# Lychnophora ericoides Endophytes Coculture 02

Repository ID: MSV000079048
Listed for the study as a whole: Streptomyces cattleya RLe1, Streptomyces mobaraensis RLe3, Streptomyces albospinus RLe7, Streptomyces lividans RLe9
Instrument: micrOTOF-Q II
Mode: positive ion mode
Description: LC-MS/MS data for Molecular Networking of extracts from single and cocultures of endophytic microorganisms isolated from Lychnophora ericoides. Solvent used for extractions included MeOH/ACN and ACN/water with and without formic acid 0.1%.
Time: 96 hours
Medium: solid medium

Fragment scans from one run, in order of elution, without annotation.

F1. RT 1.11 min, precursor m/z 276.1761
m/e	162.0990	147.0754	161.0920	234.9567	176.1130	188.1133	146.0673	173.0898	198.9352	216.9447	160.0840	219.1174	163.1018	252.9640	148.0801	172.0833
Relative	100	58	33	28	25	22	18	13	12	11	10	10	9	7	6	5

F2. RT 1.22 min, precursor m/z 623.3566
m/e	540.0012	477.9849	558.0096	475.9876	331.9546	393.9678	413.9744	455.9816	289.9426	415.9694	245.9388	351.9601	311.9470	287.9479	329.9566	290.9306	269.9405	267.9431
Relative	100	48	42	36	35	33	28	28	21	16	15	13	13	13	13	13	12	10

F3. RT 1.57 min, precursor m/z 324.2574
m/e	324.2539	288.2334	260.2021	289.2375	306.2467	290.9043	299.9148	165.1227	308.2598	270.2282	216.1772
Relative	100	20	16	9	9	8	7	6	6	5	5

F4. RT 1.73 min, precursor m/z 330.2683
m/e	312.2524	294.2445	276.2335	313.2572	298.2383	295.2423	220.1755	310.2686	277.2256	238.1873	290.8965	258.2245	280.2290	292.2523	269.9258	328.2677	319.0994	256.1982
Relative	100	47	24	21	15	10	10	8	8	6	6	6	5	5	5	4	4	4

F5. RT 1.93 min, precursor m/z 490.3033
m/e	242.1554	183.1208	225.1302	428.8539	446.8656	341.2227	182.1331	208.1015	359.2112	392.8314	166.0927	368.8882	249.1637	350.8717	243.1545	200.1448	314.8607	429.8589
Relative	100	26	25	23	19	19	17	17	16	15	14	14	13	12	12	11	10	9

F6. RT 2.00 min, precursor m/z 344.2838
m/e	344.2797	326.2695	308.2582	290.2493	327.2736	309.2656	291.2454	234.1894	312.2548	306.2425	252.1985	270.2111	272.2406	294.2430	324.2557	342.2659
Relative	100	73	49	23	14	11	7	7	5	5	4	4	3	3	3	3

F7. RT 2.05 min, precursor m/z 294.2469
m/e	294.2458	276.2334	258.2248	146.1042	278.2504	230.1967	277.2387	165.1234	259.2248	260.2400	279.2498	174.1306	148.1213	164.1151	231.1991	292.2227	147.1083
Relative	100	33	26	22	16	7	6	6	4	3	3	2	2	2	2	2	2

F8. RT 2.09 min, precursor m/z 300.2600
m/e	282.2458	300.2561	264.2358	246.2262	283.2487	265.2401	262.2179	247.2223	244.2068
Relative	100	83	66	50	16	15	9	8	5

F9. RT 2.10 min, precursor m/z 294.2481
m/e	294.2440	278.2487	258.2254	276.2331	146.1036	260.2411	279.2525	230.1944	277.2355	259.2248
Relative	100	40	28	24	12	9	6	5	5	4

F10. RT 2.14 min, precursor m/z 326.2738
m/e	310.2402	326.2695	308.2587	294.2457	276.2347	292.2321	309.2628	295.2472	274.2207	290.2502	298.2399	311.2441	263.9083	277.2383	270.2266	258.2289	293.2310	154.1271
Relative	100	98	94	84	38	26	19	18	17	14	14	13	13	10	9	9	7	7

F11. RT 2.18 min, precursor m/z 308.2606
m/e	308.2595	290.2503	234.1895	306.2471	291.2549	149.1285	272.2338	148.1207	260.9237	220.1789	269.9254	162.1393	235.1925	263.9068	288.2374
Relative	100	15	10	6	4	4	3	3	3	3	2	2	2	2	2

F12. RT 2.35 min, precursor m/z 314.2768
m/e	296.2625	278.2513	260.2415	297.2639	261.2326	279.2536	276.2338
Relative	100	75	56	19	18	14	7

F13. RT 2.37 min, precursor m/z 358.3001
m/e	340.2835	358.2951	326.2695	322.2735	304.2635	308.2598	341.2873	327.2730	248.2068	266.2142	323.2795	290.2485	284.2256	279.2345	272.2398	261.2271	320.2616	305.2685
Relative	100	93	61	41	35	32	29	17	17	16	16	13	11	11	11	7	6	6

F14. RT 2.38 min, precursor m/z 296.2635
m/e	280.2655	262.2552	278.2479	281.2662	158.9364	260.2363	263.2561	224.8945
Relative	100	74	22	12	6	5	5	4

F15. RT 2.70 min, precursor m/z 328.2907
m/e	310.2774	292.2661	328.2871	274.2566	311.2794	293.2673	275.2465	290.2505
Relative	100	77	60	40	19	17	16	5

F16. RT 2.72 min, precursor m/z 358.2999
m/e	326.2698	279.2350	358.2953	308.2606	327.2724	261.2261	265.2217	290.2540	340.2856	280.2390	262.2268	247.2094	309.2629	294.2440	272.2430	278.2506	291.2495	322.2765
Relative	100	73	43	41	22	22	20	17	15	10	8	8	7	6	6	5	5	4

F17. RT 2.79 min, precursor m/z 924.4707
m/e	924.4630	906.4525	907.4551	908.4548	862.4593	863.4648	888.4377	909.4567	819.4220	311.0835
Relative	100	29	14	5	4	2	2	1	1	1

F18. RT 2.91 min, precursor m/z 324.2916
m/e	290.2831	308.2884	291.2801	309.2945	292.2639	310.2737	324.2910
Relative	100	48	11	8	7	6	4

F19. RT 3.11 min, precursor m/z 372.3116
m/e	340.2867	293.2510	372.3123	322.2760	341.2906	294.2502	275.2420	304.2680	318.8640	279.2357	323.2810	276.2457	354.2997	336.2895	354.8896	305.2597	337.8813
Relative	100	92	51	49	25	20	16	14	11	10	9	8	8	7	7	6	6

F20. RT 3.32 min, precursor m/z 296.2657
m/e	278.2495	260.2415	264.2348	279.2548	261.2443	258.2245	259.2299	246.2235	140.1141	220.2111	234.2222
Relative	100	100	24	17	16	15	14	12	12	9	7

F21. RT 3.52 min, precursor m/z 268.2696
m/e	250.2563	268.2657	251.2591
Relative	100	29	15

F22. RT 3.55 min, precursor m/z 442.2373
m/e	427.2284	434.2351	427.7301	418.2216	418.7191	434.7352	425.7284	425.2283	320.1461	428.2334	313.1422	426.2236	419.2164	435.2342	289.1619	410.2144	234.1372	338.6943
Relative	100	63	45	27	23	23	14	12	10	10	10	9	9	8	7	6	6	6

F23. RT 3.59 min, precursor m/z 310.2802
m/e	310.2758	278.2496	234.2245	260.2413	292.2643	235.2115	279.2506	154.1312	140.1130	274.2547	282.2446	293.2657	261.2418	252.2349	275.2590	246.2251
Relative	100	25	10	10	7	5	4	4	2	2	2	2	2	1	1	1

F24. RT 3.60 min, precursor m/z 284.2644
m/e	248.2402	266.2506	284.2609	249.2297	246.2244	267.2523	250.2312
Relative	100	89	68	38	15	12	9

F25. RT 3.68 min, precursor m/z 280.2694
m/e	260.2403	262.2537	278.2509	261.2477	248.2386	266.2525	264.2728
Relative	100	81	46	38	33	31	12

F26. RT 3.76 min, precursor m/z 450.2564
m/e	434.2372	434.7396	441.2454	425.7309	425.2287	441.7471	435.2410	426.2276	432.2390	432.7368	296.1683	442.2467	433.2348	345.6998	320.1491	352.7079	241.1451	436.2323
Relative	100	73	52	37	31	30	21	18	17	14	12	10	10	10	7	6	6	6

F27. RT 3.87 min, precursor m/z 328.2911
m/e	249.2256	296.2610	250.2283	260.2407	267.2334	278.2495	297.2617	292.2636	268.2374	310.2751
Relative	100	59	22	19	19	18	12	5	5	5

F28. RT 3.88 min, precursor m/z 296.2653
m/e	262.2539	280.2642	263.2407	260.2411	281.2689	264.2429
Relative	100	89	37	15	10	6

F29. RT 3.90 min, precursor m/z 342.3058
m/e	310.2738	263.2365	249.2246	311.2776	292.2630	324.2883	274.2549	264.2437	325.2947	260.2402	306.2728	275.2530	281.2476	250.2258
Relative	100	33	24	22	22	18	18	9	8	7	6	6	5	4

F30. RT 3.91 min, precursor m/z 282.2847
m/e	264.2701	282.2809	265.2735	262.2558	269.9172	263.2523
Relative	100	38	20	5	4	4

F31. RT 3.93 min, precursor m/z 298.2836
m/e	262.2560	280.2661	263.2446	281.2692	260.2406	264.2456
Relative	100	92	46	17	13	7

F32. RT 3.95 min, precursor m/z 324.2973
m/e	249.2258	292.2672	296.2609	293.2672	278.2509	276.2701	235.2104	267.2324	248.2381	274.2559	299.9049	288.2697	260.2371	306.2720	154.1307	290.9027	290.2738	275.2587
Relative	100	59	43	35	21	17	17	16	14	14	14	14	12	11	9	9	8	8

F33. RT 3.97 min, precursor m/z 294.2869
m/e	262.2546	280.2651	263.2392	260.2410	276.2715	292.2635	278.2859	260.9208	269.9258	274.2500
Relative	100	98	45	19	10	8	6	5	4	4

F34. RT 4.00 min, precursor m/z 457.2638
m/e	441.2419	441.7442	448.2496	432.2348	432.7345	442.2445	448.7497	433.2360	303.1710	352.7017	328.6603	319.6547	303.6681	320.1462	439.7354	439.2419	440.2394	214.1264
Relative	100	68	33	30	27	20	16	12	12	11	8	7	7	7	7	7	6	5

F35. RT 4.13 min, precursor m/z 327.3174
m/e	276.2727	327.3145	268.2691	294.2808	308.2960	295.2826	277.2762	310.2873	250.2589	267.2819	309.2959	311.2869	214.2207	269.2735	249.2200	301.9019
Relative	100	56	38	36	21	15	14	11	10	9	7	7	6	6	4	4

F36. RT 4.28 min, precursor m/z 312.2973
m/e	294.2832	276.2722	312.2933	277.2614	295.2847	278.2610	274.2561
Relative	100	80	49	40	17	8	8

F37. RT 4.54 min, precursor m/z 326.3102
m/e	290.2868	308.2961	326.3058	291.2776	309.2994	288.2719	292.2763
Relative	100	89	68	40	22	11	6

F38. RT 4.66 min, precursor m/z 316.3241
m/e	316.3232	298.3091	249.9132
Relative	100	19	5

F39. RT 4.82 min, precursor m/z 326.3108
m/e	306.3163	324.3254	307.3162	308.2965	290.2838	291.2740	326.3073	300.9049	309.3010	292.2767	294.2775
Relative	100	40	23	21	21	17	16	8	6	6	6

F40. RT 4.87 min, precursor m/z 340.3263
m/e	322.3115	304.2999	340.3222	305.2904	323.3149	302.2823	306.2912
Relative	100	81	61	48	20	9	9

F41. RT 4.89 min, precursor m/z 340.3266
m/e	322.3120	340.3221	304.3025	305.2915	323.3160	306.2915	302.2871
Relative	100	69	68	50	21	10	9

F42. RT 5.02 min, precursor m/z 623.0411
m/e	540.0013	477.9837	558.0189	475.9910	393.9726	331.9564	351.9631	415.9691	413.9788	455.9857	329.9611	289.9437	269.9380	311.9501	352.9502	287.9527	333.9536	291.9410
Relative	100	55	45	44	40	32	26	26	25	23	20	18	17	16	14	14	14	13

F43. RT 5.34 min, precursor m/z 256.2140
m/e	143.0792	142.0741	156.0860	144.0869	234.9418	252.9534	198.9244	216.9380
Relative	100	26	19	14	12	10	9	6

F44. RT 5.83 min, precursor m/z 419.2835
m/e	315.1847	333.1958	297.1788	279.1654	287.1989	316.1890	269.1832
Relative	100	91	69	49	32	23	21

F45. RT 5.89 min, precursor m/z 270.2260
m/e	270.2253	143.0801	156.0896	142.0768
Relative	100	29	6	2

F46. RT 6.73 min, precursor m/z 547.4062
m/e	301.2258	310.2311	428.3329	292.2213	428.8358	310.7317	301.7265	302.2293	287.1987	317.2006	183.1225	429.3389	192.1253	299.1954	174.1159	292.7261	273.2434	165.1087
Relative	100	96	79	38	33	31	28	12	11	11	10	9	9	9	6	6	5	5

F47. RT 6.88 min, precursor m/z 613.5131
m/e	613.5135	351.3015	355.2949	352.2860	369.3110	337.2866	338.2770	333.2917	319.2791	370.3105	356.2935	353.2910	387.3243	287.2006	596.5187	339.2755	595.5162
Relative	100	48	43	38	36	30	21	13	11	9	8	8	8	6	5	5	5

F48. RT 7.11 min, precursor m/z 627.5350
m/e	627.5314	351.3024	369.3102	352.2911	370.3121	353.2888	333.2901	387.3190	305.2939	609.5226	237.2258	309.2886
Relative	100	61	55	42	15	12	12	7	3	3	3	3

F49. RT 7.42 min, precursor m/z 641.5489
m/e	641.5500	365.3211	383.3323	366.3053	352.2955	351.3048	369.3127	347.3056	384.3354	370.3203	367.3103	401.3401	333.2912	353.2978	623.5457	348.3090	387.3294	334.3018
Relative	100	37	36	27	24	24	20	10	9	8	7	5	5	5	4	3	3	3

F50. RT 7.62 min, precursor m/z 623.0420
m/e	540.0001	477.9903	475.9938	558.0157	393.9735	455.9947	331.9525	413.9749	287.9482	415.9671	340.3560	351.9582	373.9643	269.9387	290.9241	268.9311	274.9347	267.9460
Relative	100	47	32	31	29	26	25	25	23	20	19	18	17	15	13	11	11	11

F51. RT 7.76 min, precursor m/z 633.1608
m/e	631.4360
Relative	100

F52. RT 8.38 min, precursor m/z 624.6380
m/e	622.0288	623.0325	340.3557	311.2958	540.0020	341.3584	393.9757	475.9990	477.9911	558.0161	331.9561	455.9855	312.2989	541.0085	269.9409	444.7758
Relative	100	23	15	15	10	9	8	7	7	5	5	4	4	4	4	4

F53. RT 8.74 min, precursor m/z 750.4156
m/e	709.3770	711.3776	710.3820	712.3836	693.3531	747.5029	748.5070	747.7446	747.2392	746.8264
Relative	100	42	38	15	14	9	8	8	7	5

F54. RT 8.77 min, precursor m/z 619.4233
m/e	619.4153	540.0031	313.1802	351.9625	558.0093	477.9853	553.3874	413.9751	475.9886	617.4238
Relative	100	53	44	35	32	31	31	23	23	22

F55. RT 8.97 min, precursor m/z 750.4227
m/e	709.3718	711.3737	710.3796	712.3777	746.8241	747.4949	693.3408	746.4950	732.9714	747.1606	694.3465	748.4910
Relative	100	53	38	13	13	11	10	7	7	6	5	4

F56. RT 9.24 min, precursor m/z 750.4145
m/e	709.3766	711.3762	710.3798	712.3799	693.3508	695.3494	694.3505
Relative	100	51	49	13	13	6	4

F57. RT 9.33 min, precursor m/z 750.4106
m/e	709.3771	711.3754	710.3789	712.3766	693.3469	695.3457
Relative	100	48	46	13	7	5

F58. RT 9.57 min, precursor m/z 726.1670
m/e	685.4354	686.4401	726.1751	722.4883	687.4359	707.1498
Relative	100	36	12	11	8	5

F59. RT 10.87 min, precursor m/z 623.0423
m/e	540.0053	455.9854	475.9898	413.9751	393.9724	558.0142	477.9866	331.9524	290.9357	269.9428	274.9418	415.9706	329.9601	351.9613	289.9470	287.9488	541.0074	352.9446
Relative	100	39	39	39	34	32	31	27	20	18	18	17	16	15	14	14	14	14
